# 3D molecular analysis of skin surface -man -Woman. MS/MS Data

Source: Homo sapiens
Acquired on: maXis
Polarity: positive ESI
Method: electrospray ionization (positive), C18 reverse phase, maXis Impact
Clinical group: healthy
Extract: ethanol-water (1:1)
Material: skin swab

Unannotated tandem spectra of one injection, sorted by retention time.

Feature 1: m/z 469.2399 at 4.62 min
163.0436 175
165.1392 183
173.0552 200
296.2897 190
341.0915 172
344.1342 197
367.2148 172
382.1759 179
467.2776 415
469.2390 999

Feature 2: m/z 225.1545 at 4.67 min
99.0979 584
113.9668 659
129.0684 584
140.9537 553
166.8031 510
182.9535 999
192.1148 372
195.0443 510
202.1057 606
207.0443 372

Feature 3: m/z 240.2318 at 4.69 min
176.0418 100
181.0785 127
181.1669 92
202.1649 102
205.1242 119
207.1071 215
213.1218 117
219.2107 108
221.1361 146
240.2319 999

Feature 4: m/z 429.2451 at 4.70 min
127.1020 464
145.1044 447
240.0844 456
240.2294 447
354.3427 447
376.2653 438
395.2378 745
395.2791 570
427.2520 999
427.2887 500

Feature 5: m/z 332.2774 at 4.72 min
178.0728 545
204.0736 472
213.1884 500
236.0983 418
273.0084 363
292.1313 354
297.1702 390
313.1436 472
330.0700 372
332.2791 999

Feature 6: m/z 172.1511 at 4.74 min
92.0254 158
100.1048 289
120.0977 213
128.1113 339
128.9823 164
130.0129 289
142.1255 142
146.9923 180
154.1247 82
172.1505 999

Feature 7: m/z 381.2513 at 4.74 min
173.1177 796
191.1091 762
211.1333 847
265.1476 847
336.1579 863
361.2410 829
363.2124 829
366.0627 999
379.2011 813
379.2690 796

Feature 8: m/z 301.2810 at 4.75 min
123.1219 186
188.2066 113
219.9715 98
236.2330 109
238.1671 103
240.2311 999
241.2332 175
271.1701 120
299.1808 293
301.2838 539

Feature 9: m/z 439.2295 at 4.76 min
145.1044 160
209.1256 249
224.1205 205
355.0176 164
423.2997 181
436.2710 266
437.1069 218
437.2213 174
437.2751 232
439.2238 999

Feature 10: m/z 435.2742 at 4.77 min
139.0768 246
160.1368 276
184.9610 285
228.0916 276
245.1298 271
262.1072 256
415.1136 246
432.2233 256
433.2579 330
435.2687 999

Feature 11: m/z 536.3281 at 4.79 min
221.1389 727
242.1021 713
269.1746 713
310.1818 675
422.0880 713
446.4006 701
510.1359 675
531.3023 675
533.2997 934
534.3004 999

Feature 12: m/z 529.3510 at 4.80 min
101.0667 178
223.1617 158
232.1274 178
233.1078 168
291.1999 168
311.1708 158
338.1089 178
411.2897 181
527.3127 175
529.3489 999

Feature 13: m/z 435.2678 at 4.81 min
163.0762 327
237.0654 352
245.1679 301
279.2286 365
293.1764 314
399.2546 468
433.0586 320
433.2152 493
433.2574 717
435.2698 999

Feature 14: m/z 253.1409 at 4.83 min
143.1094 254
148.0679 325
209.0678 396
216.1276 365
217.1587 238
231.0101 206
235.1757 246
241.1246 420
253.1406 999

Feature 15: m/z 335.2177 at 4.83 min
97.0991 229
133.1034 272
175.1108 208
281.2077 203
290.9557 199
315.0801 260
316.3071 221
317.2918 221
333.2052 208
335.2188 999

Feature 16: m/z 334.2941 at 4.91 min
133.1012 120
211.0986 104
225.1017 135
236.1199 98
298.2766 117
299.2722 131
316.2837 366
317.2902 222
318.6548 100
334.2947 999

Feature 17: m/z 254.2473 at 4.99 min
131.0155 241
147.1131 276
166.0816 236
169.0648 261
213.1190 231
223.1086 280
224.2356 280
237.1762 221
239.1449 290
254.2488 999

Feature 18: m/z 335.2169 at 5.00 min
171.1101 87
215.0788 93
232.1248 102
253.9586 80
273.0022 87
298.2665 82
316.2878 418
317.2877 85
333.2008 88
335.2183 999

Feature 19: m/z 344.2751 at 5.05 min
95.0899 999
125.0997 817
171.1110 926
183.1709 890
240.2305 890
241.2462 908
246.0793 854
293.1056 817
300.1492 981
309.1422 999

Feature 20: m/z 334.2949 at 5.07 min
120.0847 145
199.0896 147
250.2772 127
291.1631 147
302.0554 150
316.2850 254
317.2880 158
319.2023 262
332.6644 130
334.2955 999

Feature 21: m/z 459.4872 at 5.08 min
228.2720 183
230.2470 999
231.2481 210
247.0605 163
300.1387 179
330.2983 167
347.6688 206
390.1931 171
418.8076 183
442.2523 210

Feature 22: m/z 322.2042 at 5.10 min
96.9933 136
140.0389 999
141.0434 161
142.0408 136
155.1048 125
188.1249 128
211.0669 144
282.9662 139
320.1523 139
320.1772 133

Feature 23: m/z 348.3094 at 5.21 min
227.0618 153
246.1105 163
257.0157 168
275.1306 140
310.3050 150
319.6719 142
320.1240 145
330.2962 456
346.3059 256
348.3094 999

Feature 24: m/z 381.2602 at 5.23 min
136.0517 143
162.0641 124
171.1371 134
174.0591 113
283.1536 138
311.1819 124
319.1825 127
375.1698 117
379.2061 235
381.2601 999

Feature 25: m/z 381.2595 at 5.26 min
137.0563 223
169.1605 223
229.8411 263
258.2901 241
277.1842 304
283.1603 232
284.0485 227
328.1713 295
379.2506 431
381.2569 999

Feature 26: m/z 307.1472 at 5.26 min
123.0800 856
179.1076 808
207.0986 872
209.1572 793
233.0079 777
262.1167 983
291.1630 777
305.1310 777
305.3049 967
307.1507 999

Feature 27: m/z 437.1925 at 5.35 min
190.9138 44
224.1204 45
236.8942 55
239.2587 45
249.1481 42
337.1951 60
370.0144 44
426.2527 48
435.2664 106
437.1903 999

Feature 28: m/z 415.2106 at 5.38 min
119.0844 999
149.1016 659
239.0835 560
243.2682 538
323.2329 571
324.1997 582
387.7282 538
391.4521 549
412.3245 571
413.2464 845

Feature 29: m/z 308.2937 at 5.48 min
107.0840 337
138.0413 377
141.0978 417
211.2028 344
253.0491 298
266.2069 490
274.1805 370
291.1945 999
293.2192 364
308.2943 767

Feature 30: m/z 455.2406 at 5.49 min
132.0861 219
177.7810 241
201.1448 223
219.0665 219
253.1537 272
321.2109 223
371.2751 241
396.1993 219
453.2464 245
455.2415 999

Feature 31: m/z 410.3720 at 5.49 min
105.0733 143
114.0199 130
136.1098 121
199.1458 123
203.1765 130
216.0781 143
357.2071 168
367.3691 188
402.7026 123
410.3737 999

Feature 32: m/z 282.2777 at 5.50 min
95.0860 470
107.0573 344
205.0246 437
208.0994 361
234.1151 395
246.1572 344
265.2256 344
265.2483 361
280.3043 336
282.2811 999

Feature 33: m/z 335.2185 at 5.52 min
110.1306 231
115.0869 226
259.1543 220
275.1436 247
275.8967 295
277.2504 220
281.2512 279
293.8962 252
329.1742 231
335.2214 999

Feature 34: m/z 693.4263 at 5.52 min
139.1189 598
151.1497 556
199.1709 515
206.1259 556
265.1470 577
282.2810 999
393.2296 659
527.7580 515
671.9454 566
691.3652 536

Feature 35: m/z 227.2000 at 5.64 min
105.0364 808
121.1030 460
129.0952 573
140.1182 505
151.0404 999
183.1490 606
185.0825 528
189.1277 483
191.1819 494
193.1585 573

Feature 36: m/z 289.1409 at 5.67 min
91.9090 803
149.0966 725
171.1022 666
228.9821 940
254.2123 901
264.7267 940
269.2060 999
271.7179 764
287.1562 725
287.1992 764

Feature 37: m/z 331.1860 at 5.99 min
175.1479 155
193.1588 155
255.2351 163
270.2325 182
271.2260 159
289.1540 290
308.9776 186
313.1651 201
314.1732 178
331.1875 999

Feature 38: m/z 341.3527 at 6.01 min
165.1288 183
195.1249 112
255.9319 132
285.1497 115
296.2960 157
297.2996 117
305.0685 112
326.2741 117
339.2008 126
341.3521 999

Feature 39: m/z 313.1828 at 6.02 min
161.1028 448
176.1581 439
195.0502 411
211.0958 448
247.2043 458
265.1737 430
267.2291 420
298.3078 999
311.1769 411
313.1818 710

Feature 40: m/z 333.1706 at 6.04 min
222.9897 224
228.9188 280
245.0531 196
253.2132 999
254.2258 556
257.2421 229
271.1801 205
287.0752 191
291.0204 205
313.1807 210

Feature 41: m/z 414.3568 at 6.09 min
145.1020 220
149.0140 242
295.2733 365
296.2758 260
303.1943 282
355.1557 251
370.1715 282
371.1869 269
412.2597 290
414.3546 999

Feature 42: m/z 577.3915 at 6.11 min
124.0756 378
157.1064 346
188.1002 365
221.0680 352
245.1496 448
498.6895 359
532.3629 346
559.2585 340
575.3204 512
577.3963 999

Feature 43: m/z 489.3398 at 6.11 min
106.0650 153
244.2001 170
249.1889 148
307.1925 145
356.2221 156
429.1832 148
486.3780 298
487.3388 213
487.3702 207
489.3345 999

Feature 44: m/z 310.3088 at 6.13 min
155.1145 205
158.9902 194
192.1752 186
193.0010 186
209.1656 182
280.3040 380
292.1982 260
300.3177 182
308.1837 178
310.3096 999

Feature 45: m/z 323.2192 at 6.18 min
104.0416 331
111.0914 225
188.1249 314
204.0796 219
239.0926 298
240.0722 241
276.0820 270
306.1714 270
321.2388 415
323.2205 999

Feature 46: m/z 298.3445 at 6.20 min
149.1356 131
152.1115 124
157.9633 136
175.1506 124
235.1303 110
238.0844 145
282.3205 114
283.2257 174
296.2314 110
298.3461 999

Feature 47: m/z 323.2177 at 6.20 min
157.1289 350
161.1458 356
229.1960 228
235.0997 228
245.2245 251
270.2568 257
279.1793 216
303.1736 228
321.2421 999
323.2193 421

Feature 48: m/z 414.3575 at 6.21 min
95.0918 440
255.1493 370
277.1446 335
295.2659 475
367.6907 356
370.0874 349
382.7245 370
412.2073 356
412.3364 503
414.3521 999

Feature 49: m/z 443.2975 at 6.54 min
95.0841 136
97.1365 134
199.0954 136
257.2487 134
265.1544 141
357.1997 130
441.2633 678
441.7178 125
441.7629 488
443.2966 999

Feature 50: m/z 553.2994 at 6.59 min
336.0742 58
465.2409 131
467.3761 59
473.3440 999
474.3490 333
475.3495 107
479.2708 55
550.1374 61
551.3513 941
553.2938 58

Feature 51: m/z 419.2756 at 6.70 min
133.1036 32
236.1262 31
298.2730 30
312.3017 35
367.7061 39
380.2398 59
404.8062 34
416.3721 106
417.3759 81
419.2774 999

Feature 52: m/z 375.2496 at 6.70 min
132.0724 84
140.0416 123
177.1104 91
195.1194 83
272.1545 81
296.2725 86
298.8335 81
333.2347 97
373.3452 102
375.2512 999

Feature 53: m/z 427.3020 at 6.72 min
199.1063 98
215.1983 166
309.2692 125
324.3216 273
325.3207 127
423.8072 104
424.7708 104
425.2714 309
425.3157 173
427.3009 999

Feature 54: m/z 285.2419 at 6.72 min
110.9781 746
121.0987 999
126.0273 609
135.1128 586
149.1355 586
231.1493 540
240.1504 827
261.2088 563
269.1258 528
285.2402 999

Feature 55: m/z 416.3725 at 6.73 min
201.1544 99
265.1703 76
267.1736 70
284.1758 77
297.2776 136
299.2531 74
300.0937 73
400.3296 74
414.3771 81
416.3739 999

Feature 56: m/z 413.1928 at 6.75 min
114.0953 276
125.1041 270
136.9795 265
188.1306 525
216.0371 260
271.0883 265
380.7567 286
393.3521 312
410.9111 323
413.1922 999

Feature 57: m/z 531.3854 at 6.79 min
142.0900 61
155.0973 72
245.1995 58
270.0997 65
394.2289 75
454.5533 82
459.7488 64
497.3002 61
529.3583 91
531.3834 999

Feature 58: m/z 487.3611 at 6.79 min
160.0763 77
210.1196 73
229.0001 67
321.2357 88
361.2051 69
393.2100 81
409.3312 68
426.3390 68
461.2692 72
487.3565 999

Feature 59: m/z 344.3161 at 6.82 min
106.0889 590
195.0696 160
222.9039 176
238.1553 142
283.2677 170
291.1975 136
326.0662 197
342.2910 185
342.3725 366
344.3172 999

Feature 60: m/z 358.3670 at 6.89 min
240.2695 81
297.2310 84
298.2693 84
308.3202 84
336.7714 113
340.0701 83
340.3546 498
341.3581 140
356.2807 172
358.3665 999

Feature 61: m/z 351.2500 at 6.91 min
163.1098 101
225.9658 89
245.9296 137
259.2830 89
310.3544 96
318.0588 105
349.1877 151
349.1989 113
349.2890 98
351.2466 999

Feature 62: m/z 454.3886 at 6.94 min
105.0672 89
136.1260 92
239.1418 86
255.1810 95
377.3177 121
378.3451 83
429.2410 80
437.1442 83
451.7657 87
454.3860 999

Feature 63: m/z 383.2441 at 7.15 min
107.0696 999
154.1298 375
185.1613 398
187.0256 361
195.9932 368
196.1799 375
303.2853 451
362.1591 368
368.3473 368
381.3007 496

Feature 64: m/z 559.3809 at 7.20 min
152.1448 101
159.0732 91
189.0213 91
273.1757 142
287.2102 91
307.2274 98
517.3496 106
557.1223 91
557.3030 118
559.3816 999

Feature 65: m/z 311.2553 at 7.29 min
143.1096 152
153.1308 222
163.1478 185
191.9245 174
196.7881 163
207.1760 229
219.0459 166
267.2845 155
300.1491 189
311.2561 999

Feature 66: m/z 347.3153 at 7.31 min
145.0865 347
151.0982 999
155.1817 306
189.1116 394
197.2266 469
273.0646 320
285.2910 326
311.1750 374
337.6925 320
345.2480 510

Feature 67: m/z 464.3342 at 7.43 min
198.8536 49
199.1287 54
267.0175 56
275.2689 51
293.1664 65
418.8152 63
426.3489 79
440.1867 50
458.2647 50
464.3337 999

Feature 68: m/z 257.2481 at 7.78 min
93.0687 293
111.0766 195
111.1248 281
115.0804 293
145.1282 184
173.1490 241
192.0427 247
238.8892 207
239.2338 281
257.2479 999

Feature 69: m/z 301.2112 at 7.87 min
91.0580 92
117.0931 91
175.1134 98
181.1587 92
240.2391 252
257.2445 297
258.2477 738
276.2635 192
299.2838 89
301.2102 999

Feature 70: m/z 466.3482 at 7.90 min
193.1253 87
224.2068 98
282.1899 94
285.0522 92
329.2428 92
359.7654 102
384.3300 89
413.4767 90
463.3243 100
466.3469 999

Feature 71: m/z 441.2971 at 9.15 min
135.0009 147
303.2219 114
306.9030 105
314.9955 129
369.1114 144
399.0842 117
421.3117 114
439.2390 108
439.3502 108
441.2968 999

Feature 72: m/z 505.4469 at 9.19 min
117.0896 312
128.1497 304
155.1791 554
175.1384 375
197.2297 663
251.1898 332
255.2655 652
256.2687 336
313.3107 999
505.4462 336

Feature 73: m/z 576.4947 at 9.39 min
130.0617 360
135.0032 331
141.1676 313
262.1340 301
545.8868 307
551.0295 301
557.8478 337
574.3398 313
574.4043 520
576.4902 999

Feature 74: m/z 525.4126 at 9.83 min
270.3152 68
307.2200 63
321.9098 84
333.1867 92
390.0351 88
394.2164 63
475.3601 77
492.8882 79
523.6063 96
525.4125 999

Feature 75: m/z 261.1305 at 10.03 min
175.9547 246
238.0565 40
256.9580 240
259.0790 200
261.1311 999
